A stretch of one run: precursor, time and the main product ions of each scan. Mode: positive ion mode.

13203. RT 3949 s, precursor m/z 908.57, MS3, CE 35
327.848 7
473.325 11
517.399 14
527.037 15
819.631 100
838.163 64
889.763 26
900.317 17

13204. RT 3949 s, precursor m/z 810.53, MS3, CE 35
338.193 31
343.487 26
359.246 9
434.546 7
473.474 32
474.202 28
499.266 39
516.365 100
526.712 25
565.227 7
595.358 7
634.673 16
651.478 12
652.734 11
663.388 10
679.502 28
680.448 9
697.630 63
698.693 18
731.651 13
750.448 18
751.759 26
764.492 10
765.339 15
775.721 12
793.285 41
793.934 11
794.541 16

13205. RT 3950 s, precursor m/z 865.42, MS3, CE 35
260.528 25
713.549 19
811.956 33
845.324 100

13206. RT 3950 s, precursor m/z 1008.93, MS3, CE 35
556.879 9
810.476 20
934.350 5
935.709 46
952.740 100
979.376 83

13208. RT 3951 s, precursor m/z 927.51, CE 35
778.336 29
793.961 20
810.553 95
811.711 30
818.219 33
819.118 23
827.076 18
838.648 18
847.952 25
869.844 41
876.644 23
879.878 49
880.612 45
883.080 24
887.477 21
889.958 26
892.312 31
893.030 40
896.352 26
897.386 26
899.114 27
902.693 99
903.321 42
907.790 29
908.875 100
911.121 39
911.739 40
913.859 46

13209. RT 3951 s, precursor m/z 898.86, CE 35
406.096 17
739.214 46
778.198 15
788.491 16
791.009 21
794.866 29
806.653 23
809.732 45
810.486 56
811.492 30
818.660 18
827.759 40
835.295 48
837.141 15
840.219 20
864.027 22
864.905 43
865.616 22
872.957 27
874.848 24
877.977 31
878.786 36
880.006 23
881.175 100
883.320 49
884.407 24
885.492 36
887.909 33

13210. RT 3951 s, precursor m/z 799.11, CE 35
405.742 56
462.446 33
635.555 23
661.096 28
667.362 31
713.635 34
725.473 19
733.526 19
734.402 32
739.488 43
741.529 20
745.651 27
764.022 27
767.208 41
768.792 55
769.636 26
771.146 86
775.277 32
776.500 46
778.220 38
779.252 52
781.304 100
783.615 48
784.893 64
785.744 20
787.951 42
788.620 43
790.505 24

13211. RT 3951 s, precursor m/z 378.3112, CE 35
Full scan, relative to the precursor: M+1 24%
305.356 9
332.389 100
334.407 10

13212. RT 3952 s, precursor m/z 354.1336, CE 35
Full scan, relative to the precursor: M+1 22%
308.182 100

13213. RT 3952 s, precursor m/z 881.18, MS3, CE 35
311.087 41
370.573 10
602.617 9
732.584 17
764.641 5
782.346 18
850.626 13
852.491 12
856.151 100

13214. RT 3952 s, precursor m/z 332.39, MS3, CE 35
119.049 8
121.974 4
238.120 4
288.317 4
289.273 10
303.328 100
305.377 9
315.413 55

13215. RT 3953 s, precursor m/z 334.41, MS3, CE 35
123.939 4
135.063 4
240.338 22
304.925 3
317.377 100

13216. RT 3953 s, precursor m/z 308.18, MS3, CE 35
262.181 6
290.195 100

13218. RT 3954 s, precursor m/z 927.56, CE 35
713.382 19
739.353 35
750.905 24
784.730 22
810.557 96
811.629 34
818.468 39
821.704 18
841.335 23
853.294 26
864.579 35
868.790 21
869.477 57
880.514 89
881.891 31
885.216 22
887.422 92
888.312 44
892.849 100
900.897 28
902.347 51
903.111 45
907.225 31
908.584 33
909.522 34
911.182 27
912.703 46
914.169 50

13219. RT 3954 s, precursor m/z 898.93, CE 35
462.327 13
742.784 16
746.784 17
770.826 14
788.357 24
795.193 14
803.103 23
810.517 100
811.671 41
812.418 17
818.598 15
821.706 30
824.444 13
835.202 16
837.204 22
846.333 17
855.285 18
857.590 13
859.594 18
863.289 33
864.562 14
865.245 22
874.577 60
879.916 13
881.399 30
882.892 82
884.098 15
888.957 12

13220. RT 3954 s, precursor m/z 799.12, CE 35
405.862 82
550.495 36
643.795 25
667.492 39
713.583 37
714.581 28
739.546 44
742.417 32
745.203 90
746.061 39
755.538 60
757.768 27
761.607 34
768.213 77
769.299 46
773.673 28
777.006 29
778.938 100
780.655 47
781.495 47
782.326 62
783.554 62
784.521 34
785.521 66
786.679 50
787.486 70
788.284 87
789.921 69

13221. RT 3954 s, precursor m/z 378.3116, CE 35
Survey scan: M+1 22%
305.336 8
332.369 100
333.389 4
361.248 4

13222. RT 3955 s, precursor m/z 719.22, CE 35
405.892 9
522.097 7
526.510 7
540.436 5
550.630 10
551.325 4
554.983 7
589.347 5
639.462 4
652.035 6
662.955 5
672.284 6
682.201 5
684.169 8
689.668 5
692.763 8
694.317 17
696.074 7
697.517 4
702.066 5
703.229 11
704.439 14
705.389 8
706.205 13
707.414 100
709.345 77
710.209 9
712.119 4

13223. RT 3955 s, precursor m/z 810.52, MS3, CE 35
261.064 56
262.900 21
359.944 49
400.185 20
470.970 47
488.881 24
499.264 47
500.298 29
516.449 61
531.749 28
619.336 10
629.430 42
634.696 13
635.427 24
662.608 35
663.266 41
677.074 45
678.172 45
679.493 100
681.114 45
697.655 81
748.573 8
793.578 41
794.521 21

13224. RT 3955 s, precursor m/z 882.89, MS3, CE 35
786.123 100

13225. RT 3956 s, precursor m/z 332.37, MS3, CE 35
119.085 6
122.042 4
238.301 5
289.354 8
303.473 100
305.432 9
315.439 59

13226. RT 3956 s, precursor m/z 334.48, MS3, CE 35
240.242 8
252.309 4
291.106 4
305.251 6
317.446 100

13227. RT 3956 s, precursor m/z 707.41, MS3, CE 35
384.181 11
442.858 4
473.275 40
561.039 4
572.927 10
578.046 39
583.048 18
587.430 17
610.353 34
613.505 17
626.202 9
632.706 10
635.285 16
637.329 23
643.241 21
647.667 25
648.450 3
650.595 53
668.731 36
678.383 38
684.495 50
685.326 47
685.960 4
691.338 100
692.132 61
693.062 22
698.058 32

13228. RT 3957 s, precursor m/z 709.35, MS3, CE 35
285.202 4
428.332 4
461.839 7
472.011 3
517.147 7
521.951 18
550.316 25
563.732 24
576.437 16
582.327 6
615.961 7
624.819 26
667.341 17
668.265 24
673.527 11
676.176 5
677.506 9
683.228 9
684.041 22
686.670 27
689.223 9
691.237 7
692.459 100
696.274 6
697.340 7
702.938 5

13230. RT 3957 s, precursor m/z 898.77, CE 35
615.845 25
736.954 18
738.748 16
757.696 19
759.956 16
805.100 19
810.498 100
811.134 19
811.792 32
812.797 18
830.936 38
831.738 17
832.750 16
835.298 30
837.305 23
849.299 35
857.711 43
864.173 41
866.515 21
872.031 16
873.114 23
874.646 62
878.926 41
881.252 29
882.488 50
883.363 49
888.068 19
889.772 15

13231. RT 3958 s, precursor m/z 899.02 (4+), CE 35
810.645 23
811.523 15
869.458 18
882.987 30
923.847 15
927.171 20
960.283 20
994.798 25
1001.378 19
1006.481 15
1009.154 46
1017.453 21
1042.154 15
1063.367 41
1113.076 16
1823.794 15
1944.221 22
1945.412 16
1971.119 24
1976.345 40
1982.784 55
1989.657 13
1990.560 37
1991.230 33
1992.156 33
1996.309 19
1997.071 100
1998.827 36

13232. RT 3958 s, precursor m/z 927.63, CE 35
527.065 17
766.461 19
779.336 35
786.577 20
809.836 23
810.744 100
811.797 20
814.705 14
818.680 27
821.037 14
832.821 16
844.614 21
855.489 20
860.358 19
864.734 20
874.274 29
880.259 72
881.738 48
888.774 21
891.383 14
895.210 18
896.989 22
902.634 64
903.410 47
908.482 29
909.190 15
909.889 62
914.148 28

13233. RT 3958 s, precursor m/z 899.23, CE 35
405.840 26
739.441 27
746.357 20
770.259 40
779.792 20
794.068 49
803.416 37
809.983 48
810.620 90
811.580 48
812.586 19
816.393 19
818.616 40
830.742 29
835.567 39
842.962 23
848.374 35
850.052 23
852.485 22
859.985 24
861.782 20
864.433 54
872.132 20
876.439 25
878.587 90
880.984 100
883.093 57
884.253 19

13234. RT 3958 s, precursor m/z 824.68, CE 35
405.872 24
550.412 21
667.608 18
682.601 14
713.594 18
736.556 14
739.136 12
740.585 21
762.599 17
770.770 17
776.189 15
778.633 17
791.748 24
792.810 29
793.613 11
794.456 55
795.414 27
796.102 13
797.605 13
799.976 18
803.216 17
804.925 42
805.565 27
807.668 11
810.440 99
811.553 76
812.411 100
814.649 14

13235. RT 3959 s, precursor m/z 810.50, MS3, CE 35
261.124 10
276.172 9
282.390 7
357.297 6
377.442 12
420.486 13
449.401 17
473.558 19
516.463 61
517.674 21
534.388 23
609.715 7
611.420 5
634.186 7
635.731 26
638.022 9
651.509 57
662.787 24
679.666 8
697.534 100
748.712 17
775.234 19
792.610 28
793.754 39
794.649 19

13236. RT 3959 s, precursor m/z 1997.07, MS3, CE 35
1814.472 4
1816.577 6
1828.234 6
1830.984 4
1842.850 3
1849.446 6
1892.925 5
1894.488 4
1895.525 100
1899.312 8
1900.528 4
1904.173 8
1920.953 4
1924.614 14
1933.526 5
1942.243 14
1952.154 6
1957.374 6
1958.502 5
1962.365 7
1969.773 10
1976.503 16
1978.983 25
1981.026 8
1983.176 5
1990.422 39
1993.319 36
1994.288 7

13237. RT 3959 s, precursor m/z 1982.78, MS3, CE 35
1781.132 9
1883.875 4
1910.240 4
1915.351 5
1938.308 14
1939.758 5
1947.881 4
1952.324 4
1953.811 3
1954.741 8
1966.300 6
1971.381 11
1973.808 6
1975.749 100
1976.915 5
1977.815 9
1979.438 6
1980.101 13

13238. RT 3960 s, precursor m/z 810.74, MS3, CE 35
256.205 15
261.382 36
360.156 26
499.795 100
516.492 48
517.739 33
610.646 7
651.301 31
652.736 57
662.256 21
663.441 30
664.241 26
679.285 77
695.591 21
697.667 41
698.721 28
738.600 21
793.676 39

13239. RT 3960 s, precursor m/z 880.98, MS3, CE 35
455.436 26
529.101 9
672.313 6
738.740 67
834.790 100
862.131 9

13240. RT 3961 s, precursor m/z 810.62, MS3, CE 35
431.151 4
434.583 6
456.358 3
473.537 4
474.421 20
488.109 16
516.613 100
517.300 5
521.584 46
618.540 4
662.365 19
663.195 5
678.939 4
696.355 4
697.748 9
698.682 12
793.696 15

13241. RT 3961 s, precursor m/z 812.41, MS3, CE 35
751.331 49
769.374 100
794.578 29
799.692 39

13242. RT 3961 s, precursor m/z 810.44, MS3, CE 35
293.145 26
402.328 14
473.333 4
499.970 12
500.909 15
516.292 51
538.590 8
580.416 8
582.502 7
663.578 4
697.579 100
776.105 23
793.661 29

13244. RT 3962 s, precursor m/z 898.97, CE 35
695.884 23
746.470 19
760.174 23
765.351 18
788.326 38
805.259 19
809.941 23
810.708 100
811.723 49
821.722 17
830.532 26
831.450 27
835.079 30
836.081 25
850.483 18
855.016 18
860.746 35
861.712 25
864.909 78
869.574 44
870.533 21
873.442 20
874.800 38
878.532 34
881.351 53
882.752 55
885.791 21
889.049 18

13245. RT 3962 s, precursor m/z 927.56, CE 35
776.188 20
792.134 23
805.143 55
810.021 30
810.665 76
811.569 31
814.376 32
815.625 32
818.411 31
826.630 39
837.713 22
846.674 20
853.459 27
857.328 20
880.301 100
883.642 30
885.068 30
888.964 20
890.823 53
892.188 23
892.934 47
893.964 20
894.704 20
898.809 44
902.694 75
908.496 88
911.087 22
914.240 82

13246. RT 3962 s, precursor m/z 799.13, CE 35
405.917 26
607.076 21
640.099 20
643.720 61
667.632 19
682.319 18
684.420 21
687.793 24
689.837 18
701.421 24
713.626 47
716.336 24
738.998 20
739.948 26
747.951 28
751.957 53
756.123 40
766.826 71
769.669 17
771.428 57
777.450 45
778.581 50
781.808 22
782.938 17
783.664 42
785.387 100
787.327 27
788.195 24

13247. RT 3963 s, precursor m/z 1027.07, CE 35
739.410 26
810.540 54
811.614 35
835.451 27
857.597 18
887.736 27
923.394 65
933.405 28
934.106 15
943.632 28
946.117 25
955.791 38
960.574 49
962.676 30
971.195 34
982.420 62
984.831 37
986.021 64
987.781 26
994.949 17
1000.393 31
1001.264 100
1002.046 25
1002.647 16
1006.465 57
1008.924 62
1011.048 15
1011.932 28

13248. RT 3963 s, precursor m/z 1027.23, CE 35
810.525 47
811.573 21
857.570 19
884.383 22
931.926 26
945.670 22
956.377 22
960.195 33
961.123 15
962.672 37
967.684 16
971.158 21
975.324 20
981.749 28
982.677 30
985.491 19
992.493 34
993.485 22
997.554 17
999.114 22
1001.477 53
1003.249 17
1006.667 56
1007.835 28
1008.878 100
1011.862 33
1013.434 34
1014.291 28

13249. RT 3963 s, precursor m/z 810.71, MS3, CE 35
233.138 26
412.543 17
416.630 19
456.447 13
473.425 19
474.125 22
475.200 14
495.455 14
499.239 68
516.281 77
551.740 15
565.645 21
618.866 13
630.613 20
634.711 21
635.875 13
637.701 58
651.439 57
662.824 14
679.639 74
680.477 66
696.761 18
697.591 100
698.505 30
776.785 17
792.978 29
793.607 67
794.460 51

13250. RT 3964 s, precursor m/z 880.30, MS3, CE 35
299.038 9
429.173 10
669.550 16
697.983 24
731.651 9
763.258 24
778.015 34
790.514 11
793.942 100

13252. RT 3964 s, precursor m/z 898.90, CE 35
667.757 36
732.109 24
739.022 29
739.780 24
746.508 47
760.391 23
791.806 26
793.503 29
804.939 66
809.458 63
810.543 96
811.635 64
814.637 23
818.574 25
821.219 27
827.769 24
835.067 100
840.639 51
856.516 34
860.592 30
863.369 23
864.557 67
869.739 29
874.536 30
875.180 26
881.817 55
882.852 68
884.027 35

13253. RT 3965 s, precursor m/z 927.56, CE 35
738.461 17
748.306 23
790.126 27
803.262 17
810.517 100
811.453 55
839.489 25
840.358 22
842.110 26
855.681 17
856.906 19
860.077 23
873.731 30
880.043 36
880.990 60
882.847 22
887.745 18
890.903 32
895.576 47
902.914 50
903.685 30
906.553 19
908.559 57
909.448 58
911.573 27
914.130 40
915.433 23
916.641 24

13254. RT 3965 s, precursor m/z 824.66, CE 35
405.657 11
465.870 8
645.256 9
667.776 11
710.798 11
713.892 15
719.670 10
725.086 11
739.043 8
760.671 9
761.500 10
763.670 20
774.091 10
788.430 13
789.451 12
792.782 9
795.087 18
795.705 12
799.178 28
800.214 17
800.967 13
804.987 10
807.606 28
808.768 11
809.876 22
810.823 100
812.358 41
813.669 35

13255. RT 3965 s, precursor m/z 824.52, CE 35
405.967 26
550.612 10
667.250 10
692.480 10
701.242 11
713.534 13
714.462 11
731.408 13
733.405 10
735.297 10
739.434 11
756.281 13
759.985 15
778.767 15
791.747 27
794.010 10
794.811 14
797.934 14
799.241 19
800.160 16
801.645 14
803.034 17
805.180 27
808.920 10
810.479 100
811.549 69
812.664 38
813.756 39

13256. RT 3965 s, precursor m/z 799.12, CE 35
406.104 100
516.849 25
550.388 22
630.622 22
676.095 25
688.778 29
701.470 52
710.634 22
713.663 78
731.021 21
739.312 49
741.036 20
760.102 96
762.545 29
769.381 55
770.809 26
771.524 54
773.330 79
775.069 47
781.823 95
782.889 26
783.745 93
784.664 62
785.395 48
786.401 84
787.030 31
787.778 28
788.556 20

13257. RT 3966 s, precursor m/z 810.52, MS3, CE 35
260.893 42
360.168 10
446.848 10
516.447 22
534.391 25
549.227 20
634.270 27
651.539 100
679.426 39
697.494 77
792.759 28

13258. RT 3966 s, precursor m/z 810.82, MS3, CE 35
261.025 13
348.543 4
401.885 13
434.439 10
452.573 11
474.412 5
475.434 15
516.827 36
524.262 15
534.561 4
555.925 6
574.511 6
591.164 9
596.924 18
634.398 9
651.319 13
662.327 19
679.383 3
697.573 24
748.393 9
788.941 100
792.450 19
793.708 14
795.069 11
797.873 16
799.322 47

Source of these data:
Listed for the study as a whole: food metagenome, blank sample
MS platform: LTQ-FT (Thermo Fisher Scientific)
This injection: food: Cheese (Parmesan); organism: food metagenome
Project: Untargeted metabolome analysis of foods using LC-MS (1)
